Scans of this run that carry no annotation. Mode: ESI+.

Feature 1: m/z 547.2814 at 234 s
119.049 8
120.081 8
129.101 18
133.086 51
136.076 100
137.079 11
144.064 7
171.113 8
177.110 35
180.100 10
183.149 8
187.105 7
189.084 7
207.111 11
215.139 24
226.155 17
233.093 16
233.129 25
244.165 82
245.167 15
251.103 32
259.103 8
261.124 41
263.135 10
279.096 27
358.173 10
454.302 13
471.253 13

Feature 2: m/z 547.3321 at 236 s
110.069 25
117.060 24
120.082 44
129.102 38
130.063 26
130.086 44
133.086 100
136.077 86
155.084 21
159.092 25
173.126 21
175.091 26
177.110 38
215.139 51
226.084 22
229.155 34
233.092 28
233.126 28
244.095 22
244.164 37
247.119 30
251.105 26
278.110 25
301.151 24
334.158 21
342.173 27
344.153 21
419.185 22

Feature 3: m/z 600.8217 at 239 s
117.103 21
128.072 18
129.104 30
130.050 99
136.075 17
147.044 22
147.076 100
148.080 18
156.074 21
159.090 44
171.119 15
180.105 21
194.080 16
197.126 15
200.137 16
206.116 16
211.108 17
228.134 45
229.151 26
234.134 22
260.161 20
277.189 19
298.149 15
301.149 18
306.148 15
315.179 20
329.147 26
529.276 16

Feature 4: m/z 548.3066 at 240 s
136.075 55
137.079 12
143.118 11
159.090 5
169.133 6
171.112 6
180.103 5
203.081 5
215.138 100
216.142 10
262.117 5
378.201 6

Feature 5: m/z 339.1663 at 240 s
120.080 91
121.083 54
124.078 87
129.104 49
136.076 62
138.053 33
144.123 47
152.074 32
156.078 45
158.063 33
160.072 42
163.101 42
165.061 36
170.062 35
180.099 100
189.090 42
191.117 38
192.068 37
198.112 64
201.121 41
206.118 52
207.091 32
208.057 33
210.089 33
263.127 32
279.106 32
293.188 56
334.153 33

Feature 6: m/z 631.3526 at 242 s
99.045 21
111.043 23
120.080 26
125.062 19
129.102 15
133.086 100
143.072 16
155.070 55
159.093 24
173.080 25
177.112 35
180.101 28
186.087 20
195.121 18
228.133 19
229.156 24
233.165 22
243.125 15
245.126 25
257.126 23
261.129 17
277.153 15
283.175 20
287.149 20
375.201 19
401.213 18
430.226 19
629.323 26

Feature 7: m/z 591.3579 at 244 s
110.072 10
120.081 17
131.070 14
133.085 100
134.088 12
136.076 21
142.085 9
155.081 11
159.092 9
171.113 14
175.097 19
177.112 45
179.123 9
180.101 23
181.104 11
185.090 10
187.104 24
188.110 12
201.123 20
209.088 13
229.154 17
237.119 13
251.151 9
253.125 11
263.137 9
301.153 10
327.161 11
346.220 10

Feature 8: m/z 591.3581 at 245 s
129.102 27
130.063 33
130.086 28
133.086 100
136.074 40
137.055 28
154.052 28
156.077 45
159.079 42
162.074 27
173.126 47
177.113 64
180.103 47
187.107 34
199.182 28
213.089 28
215.136 66
216.074 28
229.122 29
229.152 56
230.115 36
235.105 37
235.159 29
301.151 26
302.121 27
370.118 29
454.234 28
589.223 28

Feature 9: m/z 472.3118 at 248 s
110.072 28
117.103 42
120.081 23
124.076 24
129.103 24
136.075 55
152.071 24
157.129 22
159.090 34
161.060 35
166.085 39
180.103 33
183.112 34
194.079 33
196.142 34
197.127 38
201.122 31
211.107 29
213.092 22
214.155 30
215.139 31
228.135 100
229.151 51
245.186 44
341.212 34
351.182 22
355.229 22
438.255 22

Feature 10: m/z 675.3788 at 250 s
99.045 14
111.044 18
113.058 13
120.080 14
133.085 53
155.069 39
164.071 18
173.081 19
173.127 17
175.094 15
177.111 24
180.100 17
187.107 31
191.114 15
199.096 14
217.113 17
219.114 11
219.148 11
221.139 11
229.152 20
243.126 15
269.126 14
284.162 13
298.137 12
301.151 11
305.155 17
461.231 11
673.341 100

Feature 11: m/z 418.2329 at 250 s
166.086 6
193.097 12
275.139 5
293.148 22
294.157 100
295.159 20
296.136 4
418.233 22

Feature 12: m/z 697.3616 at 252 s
120.082 2
129.101 2
156.082 2
159.090 3
163.082 2
173.095 2
180.102 6
182.080 2
183.148 2
197.130 2
213.126 2
215.139 2
247.111 2
262.120 2
283.136 2
302.156 2
303.171 4
349.154 2
355.135 2
360.190 2
371.187 2
390.201 2
408.195 2
431.223 2
442.268 2
457.243 9
505.275 2
697.362 100

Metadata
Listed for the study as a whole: Homo sapiens, Rattus norvegicus
Mass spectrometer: maXis
Preparation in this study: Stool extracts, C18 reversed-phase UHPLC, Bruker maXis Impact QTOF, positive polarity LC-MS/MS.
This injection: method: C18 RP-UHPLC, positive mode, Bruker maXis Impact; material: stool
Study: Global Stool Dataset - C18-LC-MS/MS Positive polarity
